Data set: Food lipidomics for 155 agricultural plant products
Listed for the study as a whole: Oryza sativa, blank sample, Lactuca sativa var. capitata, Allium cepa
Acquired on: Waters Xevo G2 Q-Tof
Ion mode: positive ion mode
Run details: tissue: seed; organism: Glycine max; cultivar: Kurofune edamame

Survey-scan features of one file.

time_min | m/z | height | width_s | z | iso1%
4.92 | 188.959 | 1.3e3 | 49 | - | -
4.92 | 629.449 | 1.2e3 | 8 | - | -
4.92 | 931.702 | 1.1e3 | 10 | - | -
4.92 | 891.713 | 7.0e2 | 10 | - | -
4.92 | 139.075 | 6.7e2 | 7 | - | -
4.92 | 262.165 | 6.3e2 | 9 | - | -
4.94 | 228.197 | 1.9e3 | 41 | - | -
4.94 | 963.676 | 1.7e3 | 10 | 1 | 65
4.94 | 966.702 | 1.1e3 | 3 | - | -
4.94 | 614.495 | 9.6e2 | 10 | - | -
4.94 | 842.589 | 7.5e2 | 11 | - | -
4.94 | 144.984 | 7.2e2 | 14 | - | -
4.95 | 170.128 | 2.1e3 | 43 | - | -
4.95 | 985.777 | 1.8e3 | 13 | 1 | 70
4.95 | 227.128 | 1.8e3 | 84 | - | -
4.95 | 956.728 | 9.6e2 | 22 | - | -
4.95 | 972.757 | 9.1e2 | 17 | - | -
4.95 | 712.490 | 8.9e2 | 29 | - | -
4.99 | 427.379 | 1.4e3 | 10 | - | -
4.99 | 922.766 | 1.0e3 | 10 | - | -
4.99 | 957.724 | 1.0e3 | 11 | - | -
4.99 | 963.723 | 8.3e2 | 10 | - | -
5.02 | 750.620 | 1.7e3 | 10 | - | -
5.02 | 591.502 | 1.4e3 | 6 | - | -
5.02 | 573.485 | 1.1e3 | 11 | - | -
5.02 | 429.374 | 6.3e2 | 22 | - | -
5.02 | 961.779 | 5.7e2 | 15 | - | -
5.05 | 279.155 | 2.1e3 | 17 | - | -
5.05 | 953.734 | 1.1e3 | 11 | - | -
5.05 | 715.502 | 1.0e3 | 16 | - | -
5.08 | 697.457 | 5.7e2 | 12 | - | -
5.08 | 713.492 | 5.4e2 | 14 | - | -
5.12 | 965.754 | 1.2e3 | 11 | - | -
5.15 | 449.333 | 9.4e2 | 12 | - | -
5.15 | 101.061 | 6.4e2 | 41 | - | -
5.15 | 185.119 | 6.3e2 | 62 | - | -
5.17 | 902.739 | 2.2e3 | 12 | - | -
5.17 | 392.287 | 2.1e3 | 53 | - | -
5.17 | 1016.745 | 1.7e3 | 4 | - | -
5.17 | 969.781 | 1.2e3 | 10 | - | -
5.17 | 938.712 | 1.1e3 | 18 | - | -
5.17 | 151.097 | 9.8e2 | 14 | - | -
5.17 | 712.480 | 9.5e2 | 20 | - | -
5.17 | 866.585 | 9.0e2 | 12 | - | -
5.17 | 399.335 | 8.8e2 | 12 | - | -
5.17 | 622.540 | 8.2e2 | 12 | - | -
5.17 | 213.118 | 7.1e2 | 12 | - | -
5.17 | 195.135 | 6.6e2 | 14 | - | -
5.17 | 171.102 | 6.5e2 | 10 | - | -
5.17 | 444.397 | 6.4e2 | 33 | - | -
5.19 | 965.688 | 2.1e3 | 8 | - | -
5.19 | 169.087 | 1.7e3 | 50 | - | -
5.19 | 211.132 | 1.5e3 | 61 | - | -
5.19 | 427.373 | 1.4e3 | 16 | - | -
5.19 | 962.769 | 1.2e3 | 18 | - | -
5.19 | 197.122 | 7.0e2 | 8 | - | -
5.19 | 872.705 | 6.0e2 | 12 | - | -
5.19 | 195.121 | 5.7e2 | 20 | - | -
5.22 | 959.759 | 1.3e3 | 20 | - | -
5.22 | 988.792 | 8.3e2 | 16 | - | -
5.22 | 103.113 | 7.5e2 | 91 | - | -
5.22 | 157.086 | 6.0e2 | 55 | - | -
5.25 | 313.271 | 2.1e3 | 7 | - | -
5.25 | 961.734 | 2.0e3 | 12 | - | -
5.25 | 279.159 | 1.9e3 | 59 | - | -
5.25 | 153.091 | 1.0e3 | 15 | - | -
5.28 | 958.737 | 2.0e3 | 9 | 1 | 54
5.28 | 183.102 | 1.7e3 | 30 | - | -
5.28 | 916.723 | 1.4e3 | 22 | - | -
5.28 | 123.082 | 7.6e2 | 67 | - | -
5.28 | 719.466 | 6.7e2 | 16 | - | -
5.28 | 939.716 | 6.6e2 | 20 | - | -
5.32 | 891.706 | 2.1e3 | 12 | - | -
5.32 | 932.693 | 1.8e3 | 10 | - | -
5.32 | 594.517 | 1.0e3 | 8 | - | -
5.32 | 972.793 | 8.3e2 | 14 | - | -
5.32 | 936.744 | 7.0e2 | 16 | - | -
5.32 | 933.739 | 6.5e2 | 14 | - | -
5.32 | 199.098 | 5.8e2 | 35 | - | -
5.35 | 892.722 | 1.7e3 | 12 | - | -
5.35 | 984.775 | 8.8e2 | 16 | - | -
5.35 | 246.172 | 7.6e2 | 13 | - | -
5.35 | 625.574 | 7.6e2 | 12 | - | -
5.38 | 900.711 | 2.1e3 | 15 | - | -
5.38 | 970.770 | 2.1e3 | 25 | - | -
5.38 | 828.651 | 2.0e3 | 14 | - | -
5.38 | 619.527 | 1.8e3 | 12 | - | -
5.38 | 938.761 | 1.6e3 | 10 | 1 | 40
5.38 | 1036.755 | 1.4e3 | 14 | 1 | 83
5.38 | 898.706 | 9.6e2 | 16 | - | -
5.38 | 119.089 | 6.0e2 | 27 | - | -
5.38 | 213.148 | 5.9e2 | 23 | - | -
5.42 | 129.103 | 1.3e3 | 47 | - | -
5.42 | 874.700 | 1.3e3 | 22 | - | -
5.42 | 851.700 | 1.0e3 | 15 | - | -
5.42 | 193.144 | 8.9e2 | 84 | - | -
5.42 | 878.766 | 8.0e2 | 14 | - | -
5.42 | 211.100 | 6.4e2 | 14 | - | -
5.42 | 889.720 | 5.7e2 | 28 | - | -
5.45 | 964.771 | 2.1e3 | 15 | - | -
